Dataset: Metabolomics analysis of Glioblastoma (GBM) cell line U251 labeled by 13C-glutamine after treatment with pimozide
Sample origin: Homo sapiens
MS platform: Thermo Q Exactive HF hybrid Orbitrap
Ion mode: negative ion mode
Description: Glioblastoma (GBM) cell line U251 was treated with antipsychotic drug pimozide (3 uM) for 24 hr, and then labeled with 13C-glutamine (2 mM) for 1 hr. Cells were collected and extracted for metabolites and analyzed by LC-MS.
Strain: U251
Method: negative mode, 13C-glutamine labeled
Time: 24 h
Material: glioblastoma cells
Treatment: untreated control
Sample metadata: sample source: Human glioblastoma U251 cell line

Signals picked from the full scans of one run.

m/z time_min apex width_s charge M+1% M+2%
132.030 1.49 2.1e6 2 - - -
192.034 1.51 2.0e6 2 1 7 -
119.017 1.52 8.1e6 2 - - -
133.014 1.53 2.0e8 2 1 6 11
137.028 1.53 1.5e8 2 1 0 1
136.024 1.53 2.8e7 2 - - -
115.004 1.53 9.7e6 2 1 6 10
293.031 1.53 5.1e6 1 1 8 14
190.973 1.53 4.6e6 2 1 6 35
194.986 1.53 3.7e6 2 - - -
289.017 1.53 3.4e6 1 1 10 24
297.044 1.53 1.8e6 1 - - -
521.982 1.54 9.1e6 6 1 13 -
543.965 1.54 3.2e6 5 1 11 -
191.020 1.56 1.3e7 2 1 8 12
322.044 1.56 9.3e6 2 1 10 2
195.033 1.56 7.7e6 2 1 24 3
426.022 1.57 5.6e7 2 1 13 3
483.981 1.57 4.9e6 2 1 13 36
448.004 1.57 3.4e6 2 1 12 3
144.030 1.59 4.7e6 2 1 6 -
103.004 1.59 4.5e6 1 1 3 -
126.020 1.59 1.9e6 2 1 5 -
160.842 1.61 7.2e6 2 - - -
162.839 1.61 6.7e6 2 1 2 32
217.083 1.61 1.9e6 1 1 9 -
117.019 1.61 3.0e6 1 1 4 -
204.004 1.63 5.4e6 1 1 6 32
116.035 1.63 3.5e6 2 1 5 -
214.033 1.63 2.7e6 1 - - -
293.099 1.63 2.6e6 1 1 11 3
146.046 1.63 9.6e7 1 1 5 1
195.811 1.63 2.7e6 3 1 2 -
98.025 1.63 1.9e6 2 1 5 -
197.808 1.63 3.5e6 3 1 2 47
112.040 1.65 5.1e6 1 1 6 -
190.018 1.65 4.1e6 1 - - -
192.033 1.65 8.9e6 1 1 9 5
116.072 1.65 8.1e6 1 1 5 -
101.024 1.65 2.5e6 1 1 5 5
203.067 1.65 2.3e6 1 1 10 3
150.031 1.65 1.6e7 1 - - -
145.014 1.65 1.2e7 1 1 6 2
124.991 1.65 5.7e6 1 - - -
323.028 1.65 5.5e6 1 1 11 2
275.088 1.65 5.1e6 1 1 13 -
173.009 1.65 3.8e6 1 - - -
105.038 1.65 3.3e6 1 - - -
233.030 1.65 2.9e6 1 1 8 -
187.072 1.65 2.4e6 1 1 8 -
604.069 1.65 2.2e6 1 1 19 -
175.025 1.65 2.1e6 1 1 7 5
148.024 1.65 1.8e6 1 - - -
231.098 1.65 1.7e6 1 1 12 -
206.067 1.66 4.0e6 1 1 9 -
134.047 1.66 1.8e6 1 - - -
89.024 1.66 2.5e8 1 1 3 1
174.041 1.66 1.8e8 1 1 6 1
442.017 1.66 1.3e7 1 1 13 3
231.062 1.66 8.1e6 1 1 8 1
259.004 1.66 7.3e6 1 1 7 4
346.055 1.66 7.1e6 1 1 14 1
201.038 1.66 5.3e6 1 1 6 -
130.051 1.66 5.1e6 1 1 6 -
261.072 1.66 5.0e6 1 1 10 6
178.054 1.66 3.2e6 1 1 20 11
742.068 1.66 2.6e6 1 1 28 8
588.074 1.66 1.8e6 1 1 19 -
157.012 1.66 5.2e6 1 1 4 -
146.983 1.66 4.0e6 1 1 4 34
148.044 1.67 9.6e6 2 - - -
662.101 1.67 6.0e6 2 1 26 5
698.079 1.67 1.7e6 2 1 24 36
306.076 1.69 2.3e8 2 1 12 4
311.093 1.69 6.5e7 2 1 6 4
613.161 1.69 5.1e6 2 1 26 12
618.177 1.69 3.0e6 2 1 21 12
309.088 1.69 2.5e6 2 - - -
310.090 1.69 2.2e6 2 - - -
635.142 1.69 2.0e6 2 1 27 12
328.058 1.69 1.4e7 3 1 12 4
333.075 1.69 4.0e6 3 1 6 5
147.030 1.71 3.0e7 3 1 6 1
152.047 1.71 4.0e6 3 - - -
129.019 1.71 4.7e6 3 1 6 -
217.083 1.72 7.4e6 2 1 8 1
197.808 1.75 8.0e6 4 - - -
195.811 1.75 6.5e6 4 - - -
92.928 1.75 5.5e6 17 - - -
102.957 1.75 4.1e6 29 - - -
94.925 1.76 3.9e6 17 - - -
199.805 1.76 3.6e6 4 - - -
112.986 1.77 1.5e7 67 - - -
191.020 1.81 5.4e7 5 1 8 11
195.033 1.81 3.1e7 5 1 21 2
194.030 1.81 6.7e6 5 - - -
111.009 1.82 2.1e6 5 - - -
157.012 1.84 1.7e6 20 - - -
197.808 1.99 8.2e6 25 - - -
195.811 1.99 6.8e6 24 1 2 -
199.805 1.99 3.8e6 25 - - -
160.842 2.00 1.6e7 28 - - -
162.839 2.00 1.4e7 29 - - -
164.836 2.00 4.5e6 29 - - -
221.082 2.20 3.6e6 1 1 14 1
242.176 2.25 2.4e6 2 1 15 2
133.052 2.29 8.5e6 8 - - -
128.035 2.29 3.5e6 8 1 6 -
174.041 2.30 7.6e6 29 1 6 1
147.030 2.33 3.9e6 19 - - -
328.058 2.37 2.7e6 23 1 13 -
138.020 2.39 3.5e6 1 1 6 -
173.009 2.43 2.2e6 6 1 9 -
306.076 2.45 2.5e7 23 1 12 -
311.093 2.45 6.9e6 23 - - -
115.004 2.57 4.2e6 4 1 6 11
119.017 2.57 3.1e6 3 - - -
194.030 2.57 3.1e6 17 - - -
191.020 2.58 2.6e7 17 1 8 11
195.033 2.58 1.5e7 17 1 21 2
188.056 2.91 3.0e6 8 1 8 1
208.028 2.97 1.9e6 4 1 6 -
128.035 3.00 1.7e6 20 1 6 -
133.052 3.00 4.0e6 18 - - -
255.822 3.23 2.1e6 39 - - -
195.811 3.27 1.6e7 35 - - -
201.802 3.27 1.9e6 35 - - -
197.808 3.31 1.9e7 35 - - -
199.805 3.31 8.8e6 35 - - -
205.840 3.32 3.0e6 27 - - -
207.837 3.32 2.8e6 27 - - -
257.819 3.43 2.1e6 39 - - -
117.019 3.49 3.8e6 11 - - -
208.028 3.49 1.9e6 10 1 7 5
121.033 3.49 1.8e6 9 - - -
180.067 3.54 7.6e6 10 1 10 -
188.056 3.54 7.6e6 10 1 8 1
320.062 3.60 3.0e7 8 1 12 3
302.052 3.60 7.1e6 8 1 12 2
197.808 3.77 5.6e6 8 - - -
195.811 3.77 4.5e6 8 - - -
199.805 3.77 2.6e6 8 - - -
168.067 3.80 2.0e6 13 1 8 1
162.839 3.86 2.1e6 20 1 3 30
105.960 4.02 3.0e6 2 1 1 4
112.006 4.03 2.3e6 2 - - -
113.003 4.03 9.7e6 2 1 1 -
248.973 4.04 4.1e6 2 1 2 -
265.147 4.16 2.4e6 2 1 14 4
182.009 4.17 2.1e6 2 1 6 -
162.982 4.18 2.6e6 2 1 3 -
135.971 4.19 1.3e7 2 1 2 4
180.067 4.20 1.2e7 14 - - -
130.087 4.22 6.0e6 30 - - -
172.992 4.23 3.2e6 2 1 6 4
182.989 4.28 2.2e6 3 1 3 -
302.051 4.43 3.7e6 15 1 12 -
611.145 4.43 2.5e6 23 1 26 -
320.062 4.47 1.6e7 17 1 12 3
190.054 4.47 4.3e6 3 1 7 4
182.989 4.47 2.7e6 5 - - -
134.895 4.49 3.7e6 23 - - -
100.934 4.53 7.1e6 13 - - -
115.921 4.53 2.8e6 13 1 11 15
144.923 4.54 4.2e6 13 - - -
116.929 4.55 4.1e6 64 - - -
85.004 4.58 8.0e6 190 1 2 -
243.968 4.59 1.8e7 4 1 15 3
89.024 4.60 8.9e7 4 1 3 1
129.056 4.60 1.7e6 10 1 7 -
99.926 4.61 9.5e6 9 - - -
171.947 4.65 1.8e6 9 - - -
199.805 4.67 1.9e6 10 - - -
144.923 4.69 3.5e6 5 - - -
197.808 4.69 4.1e6 10 - - -
195.811 4.69 3.5e6 10 - - -
130.051 4.72 2.2e6 2 1 6 -
162.023 4.72 4.7e6 1 1 5 4
149.995 4.72 2.7e6 1 1 7 -
159.066 4.72 2.1e6 2 1 8 -
248.973 4.73 6.8e6 1 1 2 -
113.003 4.73 3.0e6 1 - - -
145.051 4.73 3.9e6 1 1 7 -
162.982 4.74 1.8e6 1 1 4 -
131.035 4.75 5.7e6 1 1 5 1
144.992 4.75 1.9e6 1 1 3 -
135.971 4.76 2.4e6 1 1 2 5
99.926 4.76 2.3e6 3 - - -
112.986 4.77 1.6e7 2 1 2 -
68.996 4.77 2.5e6 1 - - -
332.096 4.78 2.4e6 1 1 12 2
192.034 4.78 1.6e6 2 1 6 5
197.808 4.79 2.6e6 22 - - -
195.811 4.79 2.3e6 21 - - -
165.019 4.80 1.3e7 1 1 8 1
121.029 4.80 3.1e6 1 1 7 -
218.103 4.80 1.3e8 2 1 10 1
437.214 4.80 1.6e7 1 1 20 4
318.028 4.80 4.7e6 2 1 20 5
277.086 4.80 5.1e6 2 1 12 4
